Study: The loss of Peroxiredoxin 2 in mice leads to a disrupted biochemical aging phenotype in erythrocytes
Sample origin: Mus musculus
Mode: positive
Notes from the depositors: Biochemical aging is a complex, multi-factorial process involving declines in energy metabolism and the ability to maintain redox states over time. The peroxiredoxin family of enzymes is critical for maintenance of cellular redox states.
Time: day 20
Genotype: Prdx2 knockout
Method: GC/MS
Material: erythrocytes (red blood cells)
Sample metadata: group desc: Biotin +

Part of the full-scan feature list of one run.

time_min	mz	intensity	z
15.23	203.3	7.5e4	-
15.23	279.3	7.2e4	-
15.24	265.1	2.0e5	-
15.24	431.1	1.1e5	-
15.24	133.9	7.5e4	-
15.24	179.2	8.9e4	-
15.25	129.1	9.8e4	-
15.25	329.1	8.0e4	-
15.25	357.1	7.3e4	-
15.25	328.7	8.1e4	-
15.25	250.1	7.0e4	-
15.26	146.1	1.1e5	-
15.26	284.2	6.5e4	-
15.26	203.0	7.6e4	-
15.27	251.0	1.2e5	-
15.27	177.0	8.3e4	-
15.27	145.3	7.5e4	-
15.27	131.1	6.6e4	-
15.27	132.2	1.0e5	-
15.27	266.1	8.8e4	-
15.27	144.7	7.6e4	-
15.27	72.2	1.7e5	-
15.27	279.6	1.1e5	-
15.27	356.2	1.0e5	-
15.27	295.2	7.6e4	1
15.27	223.1	6.6e4	-
15.28	96.6	7.1e4	-
15.28	148.9	8.7e4	-
15.29	204.7	1.1e5	-
15.29	353.0	6.5e4	-
15.29	343.9	7.2e4	-
15.29	295.2	8.6e4	-
15.29	222.0	7.7e4	-
15.30	135.2	1.4e5	-
15.30	194.1	9.3e4	-
15.30	293.1	7.1e4	-
15.30	280.2	1.3e5	-
15.31	339.5	7.1e4	-
15.31	269.3	6.5e4	-
15.32	340.3	1.2e5	-
15.32	204.3	1.1e5	-
15.32	132.6	9.8e4	-
15.32	220.5	7.6e4	-
15.32	325.2	1.6e5	-
15.32	179.0	8.7e4	1
15.32	299.1	7.0e4	-
15.32	69.3	6.7e4	-
15.32	294.8	8.2e4	-
15.32	250.8	6.8e4	-
15.33	253.1	1.0e5	-
15.33	131.1	9.2e4	-
15.33	192.2	1.7e5	-
15.33	146.4	1.2e5	-
15.34	149.1	9.7e4	-
15.34	264.7	7.6e4	-
15.34	117.3	7.1e4	-
15.34	219.1	6.5e4	-
15.34	192.0	1.1e5	-
15.34	250.4	6.6e4	-
15.34	116.7	7.2e4	-
15.34	416.1	6.6e4	-
15.35	205.2	1.7e5	-
15.35	339.3	6.4e4	-
15.36	203.2	9.9e4	-
15.36	165.0	6.8e4	-
15.36	59.1	1.0e5	-
15.37	338.9	6.7e4	-
15.37	71.5	6.4e4	-
15.37	340.0	1.0e5	-
15.37	326.1	1.0e5	-
15.37	354.8	1.1e5	-
15.37	284.1	6.4e4	-
15.38	340.5	1.6e5	-
15.38	238.8	8.0e4	-
15.39	117.0	7.9e4	-
15.39	280.3	1.6e5	-
15.39	430.1	1.1e5	-
15.39	399.0	8.5e4	-
15.39	164.9	7.1e4	-
15.39	179.1	6.9e4	-
15.40	203.8	7.7e4	-
15.41	328.1	7.5e4	-
15.41	72.4	2.6e5	-
15.41	429.3	2.1e5	-
15.41	284.1	6.9e4	-
15.41	176.7	6.7e4	-
15.41	252.0	6.5e4	-
15.42	144.9	6.4e4	-
15.42	204.7	1.0e5	-
15.42	128.8	7.4e4	-
15.42	189.0	6.9e4	-
15.43	119.1	9.0e4	-
15.43	250.3	7.1e4	-
15.43	134.8	6.5e4	-
15.44	132.7	1.5e5	-
15.44	205.1	1.5e5	-
15.45	252.8	6.5e4	-
15.45	204.3	8.6e4	-
15.45	252.2	6.5e4	-
15.45	179.1	6.4e4	-
15.46	96.9	1.0e5	-
15.46	220.4	9.6e4	-
15.46	164.9	7.6e4	-
15.46	211.1	6.5e4	-
15.46	340.3	1.1e5	-
15.47	329.0	6.7e4	-
15.47	253.1	9.9e4	-
15.48	132.2	6.8e4	-
15.48	204.5	1.3e5	-
15.48	95.3	6.6e4	-
15.49	280.3	1.0e5	-
15.49	354.9	1.4e5	-
15.49	339.7	7.3e4	-
15.49	328.7	6.8e4	-
15.49	268.1	8.4e4	-
15.50	177.0	1.3e5	-
15.50	146.4	1.1e5	-
15.50	194.1	7.6e4	-
15.50	339.0	1.1e5	-
15.50	357.1	8.2e4	-
15.51	249.0	1.3e5	-
15.51	204.0	1.1e5	-
15.51	81.0	8.7e4	-
15.51	145.7	6.7e4	-
15.52	279.2	9.3e4	-
15.52	328.1	7.1e4	-
15.52	210.2	8.1e4	-
15.52	278.6	6.6e4	-
15.53	95.7	1.4e5	-
15.53	354.3	8.1e4	-
15.53	179.1	7.9e4	-
15.54	190.6	1.7e5	-
15.54	103.0	8.6e4	-
15.54	132.1	8.2e4	-
15.54	356.3	9.9e4	-
15.54	115.1	7.7e4	-
15.54	280.3	1.9e5	-
15.55	133.3	1.9e5	-
15.55	326.7	7.9e4	-
15.55	118.5	7.0e4	-
15.55	209.9	8.5e4	-
15.55	266.0	8.0e4	-
15.56	326.1	1.1e5	-
15.56	197.2	8.7e4	-
15.56	429.8	9.9e4	-
15.56	131.1	9.8e4	-
15.57	96.7	9.9e4	-
15.58	118.8	8.7e4	-
15.58	431.1	8.6e4	-
15.58	284.1	7.5e4	-
15.58	190.1	9.9e4	-
15.58	71.7	8.6e4	-
15.59	146.4	1.2e5	-
15.59	220.6	1.0e5	-
15.59	249.2	9.3e4	-
15.59	356.3	7.7e4	-
15.59	340.0	6.8e4	-
15.59	178.1	6.5e4	-
15.59	163.1	8.4e4	-
15.59	165.2	8.3e4	1
15.59	387.2	7.4e4	-
15.59	356.0	6.5e4	-
15.59	149.1	1.2e5	-
15.60	205.6	2.2e5	-
15.60	251.1	9.1e4	-
15.60	95.0	6.5e4	-
15.60	263.8	6.4e4	-
15.60	268.0	9.7e4	-
15.60	195.1	7.6e4	-
15.61	415.3	9.5e4	-
15.61	221.2	2.2e5	-
15.62	324.8	1.3e5	-
15.63	77.2	7.4e4	-
15.63	177.0	1.1e5	-
15.64	204.4	1.3e5	-
15.64	295.2	6.9e4	-
15.64	239.1	7.3e4	-
15.64	431.2	6.7e4	-
15.64	132.1	9.4e4	-
15.64	266.2	8.5e4	-
15.64	197.2	7.8e4	-
15.64	250.1	6.9e4	-
15.65	280.4	1.9e5	-
15.65	264.8	9.9e4	-
15.65	203.2	7.7e4	-
15.65	356.1	1.1e5	-
15.65	59.1	1.0e5	-
15.65	355.6	7.9e4	-
15.66	416.1	6.4e4	-
15.66	72.1	1.6e5	-
15.66	428.4	1.1e5	-
15.67	401.1	1.1e5	-
15.67	190.6	1.7e5	-
15.67	402.1	6.5e4	-
15.68	119.0	1.1e5	-
15.68	265.8	7.9e4	-
15.68	279.0	7.7e4	-
15.68	163.0	7.5e4	-
15.68	96.9	7.2e4	-
15.69	203.8	1.0e5	-
